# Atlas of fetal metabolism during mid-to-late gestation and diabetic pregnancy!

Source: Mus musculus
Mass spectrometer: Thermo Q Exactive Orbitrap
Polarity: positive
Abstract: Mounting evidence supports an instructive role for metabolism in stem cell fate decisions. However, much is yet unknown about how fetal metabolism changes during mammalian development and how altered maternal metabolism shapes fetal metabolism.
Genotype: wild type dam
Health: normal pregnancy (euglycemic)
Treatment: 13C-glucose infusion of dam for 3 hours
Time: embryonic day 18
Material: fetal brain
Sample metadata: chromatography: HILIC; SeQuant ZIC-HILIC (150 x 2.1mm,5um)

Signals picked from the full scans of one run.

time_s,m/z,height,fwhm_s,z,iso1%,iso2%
663,603.9345,7.1e3,13,-,-,-
663,185.1529,6.7e3,61,-,-,-
663,206.0544,6.7e3,41,-,-,-
663,104.0422,6.4e3,24,-,-,-
663,192.1666,6.4e3,20,-,-,-
663,186.1845,5.8e3,44,-,-,-
666,306.0738,7.6e4,20,-,-,-
666,175.1434,3.0e4,27,-,-,-
666,714.7239,1.4e4,37,-,-,-
666,328.0560,1.4e4,14,-,-,-
666,402.2244,1.1e4,17,-,-,-
666,165.0698,8.3e3,86,-,-,-
666,415.2088,7.5e3,62,-,-,-
666,185.9895,7.3e3,79,-,-,-
666,338.3399,6.6e3,58,-,-,-
669,464.0789,1.3e5,20,1,45,-
669,344.1830,7.0e4,24,1,16,-
669,466.0855,4.1e4,17,-,-,-
669,486.0604,2.1e4,17,-,-,-
669,467.0888,2.1e4,17,-,-,-
669,250.0368,1.9e4,58,-,-,-
669,133.0554,1.9e4,20,-,-,-
669,70.0656,1.4e4,24,-,-,-
669,133.1009,1.3e4,24,-,-,-
669,240.9239,1.0e4,93,-,-,-
669,262.9057,9.3e3,76,-,-,-
669,186.1116,8.5e3,113,-,-,-
669,198.0064,6.3e3,83,-,-,-
669,206.1385,5.5e3,38,-,-,-
673,155.0783,5.2e4,24,-,-,-
673,136.1066,5.1e4,24,-,-,-
673,424.0997,3.3e4,17,-,-,-
673,134.0938,2.3e4,27,-,-,-
673,163.1070,2.3e4,31,-,-,-
673,177.0602,2.1e4,24,-,-,-
673,137.1099,1.4e4,20,-,-,-
673,387.1380,1.2e4,27,-,-,-
673,177.0859,9.4e3,14,-,-,-
673,119.0804,7.9e3,17,-,-,-
673,221.0162,7.8e3,73,-,-,-
673,154.9895,7.8e3,34,-,-,-
673,143.0479,7.1e3,83,-,-,-
673,201.1587,6.3e3,66,-,-,-
676,133.1135,3.7e4,27,-,-,-
676,133.0914,2.3e4,24,-,-,-
676,195.0582,1.2e4,20,-,-,-
676,196.0923,8.5e3,14,-,-,-
676,274.2724,6.9e3,80,-,-,-
680,203.0057,3.9e4,93,-,-,-
680,164.9293,3.7e4,89,-,-,-
680,218.9832,1.8e4,175,-,-,-
680,340.0174,1.7e4,20,-,-,-
680,95.0605,1.3e4,341,-,-,-
680,354.0339,1.2e4,79,-,-,-
680,714.5556,1.1e4,24,-,-,-
680,157.0852,1.1e4,103,-,-,-
680,115.0945,8.5e3,133,-,-,-
680,394.1873,5.9e3,20,-,-,-
683,142.9475,8.4e4,96,-,-,-
690,369.2475,9.2e4,28,1,18,-
690,362.9832,6.3e4,28,-,-,-
690,100.1121,4.0e4,55,-,-,-
690,185.1276,2.5e4,28,-,-,-
690,212.0743,2.4e4,27,-,-,-
690,384.9652,1.8e4,28,-,-,-
690,406.1435,1.5e4,14,-,-,-
690,988.9948,1.2e4,28,-,-,-
690,193.0010,8.0e3,120,-,-,-
690,279.0919,5.9e3,21,-,-,-
693,341.0014,1.2e5,24,-,-,-
693,598.0649,1.0e5,17,1,27,17
693,358.0278,1.0e5,21,-,-,-
693,603.0211,3.2e4,17,-,-,-
693,144.1013,3.1e4,52,-,-,-
693,405.0075,2.1e4,17,-,-,-
693,179.1277,1.9e4,28,-,-,-
693,988.4663,1.9e4,42,-,-,-
693,422.0337,1.4e4,14,-,-,-
693,104.0741,6.3e3,38,-,-,-
693,118.0903,6.0e3,46,-,-,-
693,201.1225,5.6e3,34,-,-,-
697,357.2475,1.0e5,28,1,17,-
697,212.1046,5.4e4,69,-,-,-
697,988.8800,1.8e4,31,-,-,-
697,988.9397,1.5e4,42,-,-,-
697,601.0747,1.4e4,14,-,-,-
697,933.4982,1.0e4,42,3,253,-
697,604.0850,9.5e3,14,-,-,-
697,567.9444,7.0e3,28,-,-,-
697,342.1681,6.5e3,52,-,-,-
700,523.9952,1.6e5,28,1,12,5
700,562.9908,2.9e4,28,-,-,-
700,545.9772,2.7e4,31,-,-,-
700,586.9910,2.6e4,25,1,26,-
700,161.1498,1.7e4,25,-,-,-
700,545.9618,1.4e4,28,-,-,-
700,212.0532,1.4e4,11,-,-,-
700,988.7636,1.3e4,38,-,-,-
700,643.9398,9.9e3,28,-,-,-
700,223.0892,9.1e3,14,-,-,-
700,561.9420,8.1e3,21,-,-,-
704,372.2141,8.7e4,21,1,15,-
704,563.9744,5.3e4,28,1,23,15
704,183.1095,4.0e4,25,-,-,-
704,164.1274,3.3e4,28,-,-,-
704,585.9567,2.0e4,28,-,-,-
704,933.7191,1.9e4,38,-,-,-
704,201.9719,1.8e4,83,-,-,-
704,581.0015,1.8e4,28,-,-,-
704,205.0917,1.7e4,21,-,-,-
704,162.1249,1.7e4,28,-,-,-
704,988.5862,1.7e4,85,-,-,-
704,157.0278,9.6e3,103,-,-,-
704,281.0858,8.3e3,14,-,-,-
704,217.0810,6.4e3,49,-,-,-
704,149.0591,5.8e3,49,-,-,-
707,988.7023,2.6e4,59,-,-,-
707,243.1566,1.2e4,21,-,-,-
707,188.1385,1.2e4,21,-,-,-
707,161.1333,1.2e4,25,-,-,-
707,178.9854,8.8e3,79,-,-,-
707,205.1175,7.6e3,52,-,-,-
707,116.1068,7.1e3,42,-,-,-
707,136.9492,7.0e3,52,-,-,-
711,988.4081,1.3e4,35,-,-,-
711,254.1599,9.4e3,35,-,-,-
711,253.1787,6.9e3,42,-,-,-
711,198.9425,6.6e3,25,-,-,-
711,154.9895,6.6e3,35,-,-,-
715,222.9197,1.2e4,79,-,-,-
715,291.0671,1.1e4,79,-,-,-
715,158.9213,1.1e4,114,-,-,-
715,319.1593,1.0e4,32,-,-,-
715,405.1972,1.0e4,86,-,-,-
715,487.2105,9.5e3,18,-,-,-
715,260.0093,7.1e3,42,-,-,-
715,136.0751,6.7e3,93,-,-,-
715,244.0322,6.7e3,76,-,-,-
715,306.1794,5.7e3,25,-,-,-
715,216.1585,5.2e3,35,-,-,-
718,186.9432,2.8e4,73,-,-,-
718,144.9268,2.6e4,86,-,-,-
718,160.1073,1.2e4,42,-,-,-
718,203.0518,1.1e4,76,-,-,-
718,197.0077,1.1e4,76,-,-,-
718,162.9063,9.8e3,25,-,-,-
718,171.0869,6.1e3,21,-,-,-
718,351.9355,5.4e3,35,-,-,-
721,325.1586,5.7e4,32,1,13,-
721,120.9719,3.0e4,73,-,-,-
721,275.0895,2.1e4,83,-,-,-
721,168.9453,1.9e4,73,-,-,-
721,217.9490,1.8e4,89,-,-,-
721,347.1404,1.6e4,21,-,-,-
721,239.9312,9.1e3,83,-,-,-
721,273.9585,8.6e3,46,-,-,-
721,290.0330,8.4e3,76,-,-,-
721,166.9742,7.5e3,70,-,-,-
721,186.9110,7.2e3,59,-,-,-
721,184.8883,7.2e3,18,-,-,-
721,215.0754,7.1e3,18,-,-,-
725,193.0939,5.6e4,69,-,-,-
725,128.9531,5.1e4,86,-,-,-
725,261.1196,3.6e4,96,-,-,-
725,209.0680,3.5e4,32,-,-,-
725,256.0576,2.1e4,86,-,-,-
725,223.9533,2.0e4,83,-,-,-
725,220.9240,2.0e4,86,-,-,-
725,162.9283,1.8e4,66,-,-,-
725,202.9208,1.7e4,66,-,-,-
725,163.0321,1.6e4,86,-,-,-
725,274.0556,1.6e4,76,-,-,-
725,242.9981,1.5e4,89,-,-,-
725,197.0159,1.4e4,76,-,-,-
725,277.0934,1.1e4,96,-,-,-
725,212.0324,1.1e4,86,-,-,-
725,203.1495,1.0e4,21,-,-,-
725,226.9353,9.4e3,66,-,-,-
725,198.0002,9.3e3,79,-,-,-
725,96.9573,7.7e3,66,-,-,-
725,180.9032,7.4e3,73,-,-,-
725,296.0498,6.2e3,21,-,-,-
729,122.0060,3.6e4,90,-,-,-
729,203.9549,1.4e4,83,-,-,-
729,219.9821,1.0e4,66,-,-,-
729,297.9590,8.6e3,59,-,-,-
729,202.0676,8.1e3,21,-,-,-
732,185.1530,5.9e3,28,-,-,-
736,250.0496,1.2e5,136,-,-,-
736,231.0681,3.4e4,14,-,-,-
736,289.0519,3.4e4,14,-,-,-
736,212.1129,3.2e4,47,-,-,-
736,249.0659,2.7e4,14,-,-,-
736,216.0655,1.2e4,103,-,-,-
736,200.2001,6.8e3,56,-,-,-
739,147.0914,1.6e5,23,-,-,-
739,146.1645,8.4e4,553,-,-,-
739,84.0809,7.1e4,10,-,-,-
739,251.1337,7.1e4,16,-,-,-
739,209.0738,6.7e4,17,-,-,-
739,147.0999,6.4e4,16,-,-,-
739,185.0678,6.2e4,13,-,-,-
739,267.1114,4.2e4,16,-,-,-
739,212.0725,4.1e4,20,-,-,-
739,147.1223,3.7e4,33,-,-,-
739,212.1077,3.4e4,66,-,-,-
739,621.5659,3.3e4,33,-,-,-
739,236.0719,3.3e4,484,-,-,-
739,226.0850,3.3e4,23,-,-,-
739,423.1808,2.9e4,20,-,-,-
739,267.0701,2.8e4,16,-,-,-
739,266.0773,2.2e4,13,-,-,-
739,363.0444,1.9e4,13,-,-,-
739,252.0476,9.5e3,45,-,-,-
739,82.0139,6.8e3,69,-,-,-
742,315.1985,6.1e4,13,-,-,-
742,315.1861,5.8e4,13,-,-,-
742,147.1361,5.0e4,26,-,-,-
742,210.1077,4.7e4,20,-,-,-
742,337.1803,4.4e4,13,-,-,-
742,317.2166,3.5e4,16,-,-,-
742,340.1880,3.4e4,26,-,-,-
742,331.1633,2.5e4,13,-,-,-
742,933.8852,2.3e4,19,-,-,-
742,147.2544,2.3e4,23,-,-,-
742,988.6452,1.9e4,30,-,-,-
742,112.0504,8.9e3,116,-,-,-
745,213.0934,8.6e4,20,-,-,-
745,212.0120,4.5e4,13,-,-,-
745,512.1454,4.5e4,29,-,-,-
745,260.1705,3.4e4,23,-,-,-
745,506.1268,3.0e4,29,-,-,-
745,204.1335,2.8e4,26,-,-,-
745,636.2528,2.3e4,13,-,-,-
745,833.2069,2.3e4,23,-,-,-
745,306.0803,2.2e4,16,-,-,-
745,207.0911,1.9e4,33,-,-,-
745,112.0755,1.6e4,47,-,-,-
745,225.0891,1.6e4,30,-,-,-
745,117.0656,1.2e4,476,-,-,-
745,354.2829,1.0e4,41,-,-,-
745,150.0260,8.7e3,92,-,-,-
748,191.1017,1.5e5,23,-,-,-
748,147.1183,1.5e5,26,-,-,-
748,212.1269,1.4e5,43,1,7,-
748,84.0809,1.1e5,13,-,-,-
748,147.0659,9.3e4,36,-,-,-
748,147.1603,9.2e4,17,-,-,-
748,212.1036,8.0e4,50,-,-,-
748,129.1018,7.3e4,30,-,-,-
748,147.1203,6.8e4,30,-,-,-
748,322.0077,5.9e4,13,-,-,-
748,621.1902,5.0e4,13,-,-,-
748,710.3599,3.2e4,33,-,-,-
748,490.1484,2.9e4,33,-,-,-
748,385.2424,2.7e4,23,-,-,-
748,492.1374,2.5e4,26,-,-,-
748,215.1016,1.7e4,33,-,-,-
748,621.8154,1.5e4,16,-,-,-
748,262.0491,1.4e4,23,-,-,-
748,128.0702,1.3e4,60,-,-,-
748,330.2006,1.0e4,112,-,-,-
748,218.1376,1.0e4,317,-,-,-
752,276.0699,1.6e5,17,-,-,-
752,194.0439,1.2e5,17,-,-,-
752,286.0543,1.1e5,20,-,-,-
752,212.0545,1.0e5,17,-,-,-
752,147.0946,8.3e4,20,-,-,-
752,258.0595,8.1e4,17,-,-,-
752,147.1041,7.2e4,30,-,-,-
752,679.2668,5.5e4,20,1,34,-
752,709.9314,5.2e4,23,-,-,-
752,811.2214,4.9e4,20,1,41,42
752,326.0884,4.8e4,20,-,-,-
752,643.1433,4.1e4,17,-,-,-
752,147.1024,3.6e4,23,-,-,-
752,981.2379,3.6e4,14,-,-,-
752,380.1894,3.0e4,334,-,-,-
752,147.0972,2.9e4,30,-,-,-
752,80.5180,2.7e4,20,-,-,-
752,327.0915,2.6e4,14,-,-,-
752,129.0170,2.5e4,17,-,-,-
752,240.0490,2.5e4,17,-,-,-
752,546.1571,2.4e4,17,-,-,-
752,193.1326,2.4e4,91,-,-,-
752,212.0682,2.0e4,37,-,-,-
752,176.0333,1.8e4,14,-,-,-
752,290.2673,1.8e4,116,-,-,-
752,439.2088,1.6e4,16,-,-,-
752,447.3443,1.4e4,91,-,-,-
752,274.1746,1.1e4,85,-,-,-
752,226.1064,1.1e4,53,-,-,-
752,262.1422,1.1e4,473,-,-,-
755,492.1801,1.7e5,17,1,23,-
755,147.1324,1.6e5,23,1,12,-
755,986.1913,1.1e5,17,1,35,-
755,353.1173,1.0e5,20,1,13,-
755,322.0950,1.0e5,17,-,-,-
755,681.0981,7.9e4,20,1,28,-
755,73.9023,6.7e4,14,-,-,-
755,533.1617,6.0e4,23,-,-,-
755,571.1175,4.5e4,23,1,34,-
755,322.0912,4.5e4,20,-,-,-
755,130.0492,4.4e4,26,-,-,-
755,322.0498,3.4e4,20,-,-,-
755,876.2104,3.0e4,20,-,-,-
755,367.1328,2.9e4,20,-,-,-
755,123.5939,2.2e4,26,-,-,-
755,166.0490,2.2e4,23,-,-,-
755,827.1942,1.7e4,13,-,-,-
755,442.0204,1.6e4,26,-,-,-
755,468.2416,1.5e4,91,-,-,-
755,186.1229,1.5e4,50,-,-,-
755,238.1787,1.5e4,490,-,-,-
755,703.0779,1.5e4,20,-,-,-
755,246.2228,1.5e4,20,-,-,-
755,183.1009,1.1e4,386,-,-,-
755,384.2189,1.0e4,105,-,-,-
755,338.3396,8.6e3,48,-,-,-
759,212.0627,1.2e5,23,-,-,-
759,385.0707,8.7e4,29,1,23,11
759,687.1080,7.0e4,26,1,29,-
759,177.1014,6.9e4,36,-,-,-
759,251.1588,6.0e4,26,1,26,-
759,174.1230,5.7e4,20,-,-,-
759,382.1986,3.0e4,36,-,-,-
759,342.2006,2.1e4,29,-,-,-
759,257.1676,1.9e4,91,-,-,-
759,247.1772,1.8e4,26,-,-,-
759,257.1789,1.7e4,26,-,-,-
759,348.0704,1.7e4,26,-,-,-
759,491.1499,1.6e4,20,-,-,-
759,104.0590,9.3e3,40,-,-,-
762,212.0587,1.1e5,47,-,-,-
762,160.0749,6.6e4,36,-,-,-
762,229.1534,4.2e4,30,-,-,-
762,147.1241,4.0e4,33,-,-,-
762,157.1693,2.7e4,71,-,-,-
762,212.1370,2.7e4,60,-,-,-
762,316.1604,1.8e4,50,-,-,-
762,264.1580,1.3e4,56,-,-,-
762,164.0913,1.1e4,20,-,-,-
762,270.1796,9.1e3,13,-,-,-
762,201.1587,8.8e3,184,-,-,-
765,366.0387,1.3e5,23,1,13,-
765,212.1141,4.7e4,20,-,-,-
765,235.0792,4.1e4,487,-,-,-
765,407.0527,4.0e4,23,-,-,-
765,401.0482,3.5e4,33,-,-,-
765,464.0016,1.9e4,17,-,-,-
765,382.0127,1.8e4,33,-,-,-
765,200.1826,9.2e3,471,-,-,-
765,828.2524,8.7e3,30,-,-,-
768,388.0207,3.8e4,20,-,-,-
768,423.0296,1.7e4,17,-,-,-
768,363.0445,1.4e4,17,-,-,-
768,266.0774,1.4e4,16,-,-,-
768,429.0345,1.3e4,17,-,-,-
768,200.1635,1.1e4,580,-,-,-
768,300.1934,1.1e4,36,-,-,-
768,195.0641,1.1e4,257,-,-,-
768,512.1288,1.1e4,17,-,-,-
768,169.0852,9.8e3,156,-,-,-
768,242.1565,9.7e3,368,-,-,-
768,118.0999,8.0e3,381,-,-,-
772,175.1316,3.6e4,30,-,-,-
772,209.0740,3.5e4,27,-,-,-
772,231.0682,1.7e4,27,-,-,-
772,249.0659,1.6e4,23,-,-,-
772,289.0520,1.4e4,20,-,-,-
772,82.0140,1.1e4,76,-,-,-
772,710.5043,1.0e4,58,-,-,-
772,224.1273,9.2e3,375,-,-,-
775,175.1451,1.1e5,27,-,-,-
775,175.1284,7.0e4,30,-,-,-
775,175.1025,4.2e4,23,-,-,-
775,174.9328,1.6e4,34,-,-,-
775,99.0553,8.8e3,293,-,-,-
775,187.1069,7.8e3,313,-,-,-
775,415.2092,7.7e3,37,-,-,-
775,300.2003,6.8e3,30,-,-,-
775,179.1057,6.4e3,30,-,-,-
775,279.0920,6.1e3,34,-,-,-
778,175.1117,1.6e5,20,-,-,-
778,175.1102,1.5e5,34,-,-,-
778,178.1281,1.1e5,30,1,23,-
778,175.0565,8.6e4,30,-,-,-
778,175.1246,5.8e4,43,-,-,-
778,175.0860,2.3e4,27,-,-,-
778,130.0970,2.3e4,27,-,-,-
778,125.0375,2.0e4,429,-,-,-
778,179.0897,1.3e4,24,-,-,-
778,391.0504,1.0e4,17,-,-,-
778,166.0968,9.8e3,136,-,-,-
778,353.2051,9.1e3,27,-,-,-
778,157.1077,8.8e3,27,-,-,-
778,183.1372,8.3e3,112,-,-,-
778,284.2932,7.8e3,362,-,-,-
778,193.1427,7.3e3,59,-,-,-
782,158.0917,1.2e5,30,1,9,-
